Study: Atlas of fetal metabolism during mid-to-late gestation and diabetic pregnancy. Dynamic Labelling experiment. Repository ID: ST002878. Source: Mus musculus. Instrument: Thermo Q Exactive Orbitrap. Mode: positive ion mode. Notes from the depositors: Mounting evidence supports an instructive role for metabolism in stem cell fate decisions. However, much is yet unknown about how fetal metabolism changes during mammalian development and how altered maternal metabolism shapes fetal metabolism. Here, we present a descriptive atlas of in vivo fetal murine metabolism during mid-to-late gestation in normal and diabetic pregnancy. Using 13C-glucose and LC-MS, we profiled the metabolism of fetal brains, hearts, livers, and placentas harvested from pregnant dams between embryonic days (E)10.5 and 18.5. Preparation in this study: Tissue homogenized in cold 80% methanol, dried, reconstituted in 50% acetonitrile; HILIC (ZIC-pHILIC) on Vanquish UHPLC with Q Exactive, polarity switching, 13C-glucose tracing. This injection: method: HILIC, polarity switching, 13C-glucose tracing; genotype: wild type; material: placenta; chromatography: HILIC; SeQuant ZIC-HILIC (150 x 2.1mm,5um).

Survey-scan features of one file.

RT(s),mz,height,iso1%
516,183.9741,5.6e3,-
516,84.0811,4.9e3,-
520,219.0045,7.3e4,-
520,204.1337,6.0e4,-
520,178.9921,3.8e4,-
520,233.1487,3.1e4,-
520,304.9996,2.9e4,-
520,653.1282,1.8e4,-
520,139.0386,1.1e4,-
520,256.0740,9.5e3,-
520,140.9943,9.3e3,-
520,424.9576,8.9e3,-
520,437.1317,6.7e3,-
520,528.1037,6.6e3,-
520,122.0599,4.0e3,-
523,164.9296,7.4e4,-
523,290.1446,2.5e4,-
523,237.0148,2.2e4,-
523,220.0572,1.6e4,-
523,550.0600,8.8e3,-
523,284.8875,8.8e3,-
523,354.0343,8.5e3,-
523,355.0726,8.3e3,-
523,234.0664,7.5e3,-
523,187.1071,6.9e3,-
523,151.0862,4.0e3,-
527,261.1199,3.2e4,-
527,273.0358,3.1e4,-
527,112.1139,2.7e4,-
527,405.1977,2.4e4,23
527,265.0073,2.4e4,-
527,528.0781,2.4e4,-
527,383.1144,2.3e4,-
527,260.0519,1.8e4,-
527,144.9926,1.8e4,-
527,286.9891,1.6e4,-
527,647.1144,1.6e4,-
527,323.0101,1.3e4,-
527,281.0288,1.2e4,-
527,216.0655,1.1e4,-
527,646.1928,1.1e4,-
527,252.9920,1.0e4,-
527,522.0701,9.2e3,-
527,675.1100,8.0e3,-
527,180.9035,7.1e3,-
527,669.0956,6.2e3,-
527,101.0711,5.1e3,-
527,206.0887,4.9e3,-
530,198.0270,5.8e4,-
530,262.1498,3.7e4,-
530,285.1198,2.4e4,-
530,313.0282,2.3e4,-
530,505.1742,2.0e4,-
530,708.2524,1.7e4,-
530,163.0595,1.6e4,-
530,181.0077,1.6e4,-
530,116.1433,9.6e3,-
530,342.1380,6.9e3,-
533,730.2342,7.2e4,28
533,487.1636,5.9e4,21
533,567.0600,4.8e4,21
533,144.9817,4.2e4,-
533,145.0491,4.0e4,-
533,85.0287,2.5e4,-
533,307.0316,2.1e4,-
533,708.0782,1.5e4,-
533,730.0596,1.4e4,-
533,227.0651,1.3e4,-
533,97.0247,6.9e3,-
533,171.0048,6.2e3,-
533,343.0386,5.7e3,-
533,169.1218,4.9e3,-
537,426.9895,6.5e4,-
537,177.0501,3.8e4,-
537,274.9703,2.9e4,-
537,738.2427,2.8e4,32
537,292.9810,2.5e4,-
537,705.7940,2.3e4,-
537,988.1108,2.3e4,-
537,298.0513,2.3e4,-
537,543.1299,2.1e4,-
537,303.0462,1.9e4,-
537,156.0263,1.7e4,-
537,290.1698,1.6e4,-
537,730.9814,1.2e4,-
537,549.1375,9.9e3,-
537,329.1552,9.1e3,-
537,140.1066,5.7e3,-
537,605.0150,5.4e3,-
537,626.9974,4.7e3,-
540,449.0752,7.9e4,16
540,618.0711,6.9e4,-
540,706.0802,5.3e4,-
540,706.3662,3.9e4,-
540,633.0054,3.1e4,-
540,823.5920,2.8e4,79
540,988.3109,2.5e4,-
540,112.1156,2.3e4,-
540,618.4469,2.1e4,-
540,617.6951,2.0e4,-
540,201.0978,1.7e4,-
540,471.0571,1.6e4,-
540,618.5722,1.3e4,-
540,319.1600,1.1e4,-
540,404.0936,1.1e4,-
540,218.1243,1.0e4,-
540,752.9627,9.7e3,-
540,752.0419,8.5e3,-
540,330.0714,5.1e3,-
540,306.8695,4.6e3,-
543,617.8203,6.2e4,72
543,618.1965,6.2e4,-
543,706.2232,6.2e4,-
543,705.9365,4.2e4,-
543,102.1278,4.0e4,-
543,386.0455,3.0e4,-
543,706.5089,2.6e4,-
543,987.9097,2.4e4,27
543,538.0810,2.2e4,-
543,464.2331,2.0e4,-
543,823.4245,2.0e4,146
543,445.1629,1.7e4,-
543,706.6514,1.7e4,-
543,987.7096,9.4e3,-
543,408.0275,9.3e3,-
543,405.1597,8.8e3,-
543,111.0441,6.4e3,-
547,152.0563,4.8e4,-
547,289.1606,3.2e4,-
547,492.2390,1.9e4,-
547,988.5115,1.7e4,-
547,220.9242,1.3e4,-
547,988.7118,1.1e4,-
547,391.1805,5.9e3,-
550,98.9843,7.4e4,-
550,304.9996,5.2e4,-
550,207.0047,4.3e4,-
550,112.1079,1.3e4,-
550,326.9815,9.9e3,-
553,175.0820,8.7e4,-
553,243.0731,5.9e4,-
553,680.9227,2.1e4,-
553,278.0625,1.6e4,-
553,145.0967,1.6e4,-
553,334.1229,1.3e4,-
553,265.0552,1.2e4,-
553,122.0810,1.2e4,-
553,140.0103,1.1e4,-
553,362.1173,8.7e3,-
553,596.3093,6.4e3,-
553,238.1790,4.2e3,-
557,595.9292,2.5e4,-
557,318.1760,2.4e4,-
557,790.0111,1.5e4,-
557,508.0402,1.4e4,-
557,293.0968,1.3e4,-
557,333.0570,1.1e4,-
557,596.1850,1.1e4,-
557,233.1489,1.0e4,-
557,99.0442,9.1e3,-
557,794.4097,9.0e3,-
557,168.0650,6.7e3,-
557,225.1227,6.2e3,-
557,470.9536,5.7e3,-
557,233.0585,5.4e3,-
557,211.1687,5.0e3,-
560,309.1643,8.3e4,14
560,573.9464,3.9e4,-
560,291.1542,2.9e4,-
560,375.1129,2.7e4,-
560,681.0664,2.2e4,-
560,681.2092,2.2e4,-
560,176.0370,1.7e4,-
560,596.0587,1.5e4,-
560,681.3531,1.3e4,-
560,671.9232,1.2e4,-
560,320.1077,1.2e4,-
560,681.4953,1.2e4,-
560,589.9496,1.0e4,-
560,794.2417,1.0e4,136
560,545.9570,9.6e3,-
560,136.0555,9.2e3,-
560,143.1175,8.8e3,-
560,175.0896,8.1e3,-
560,295.1490,7.1e3,-
560,339.3437,6.6e3,-
564,290.1447,8.4e4,-
564,667.2261,8.0e4,26
564,262.1386,5.5e4,-
564,337.1704,5.0e4,-
564,263.0863,4.2e4,-
564,487.1638,3.3e4,19
564,341.0940,2.3e4,-
564,290.0973,1.9e4,-
564,448.9713,1.7e4,-
564,174.0393,1.6e4,-
564,319.1123,1.3e4,-
564,84.0447,1.1e4,-
564,567.9671,8.3e3,-
564,671.0007,7.9e3,-
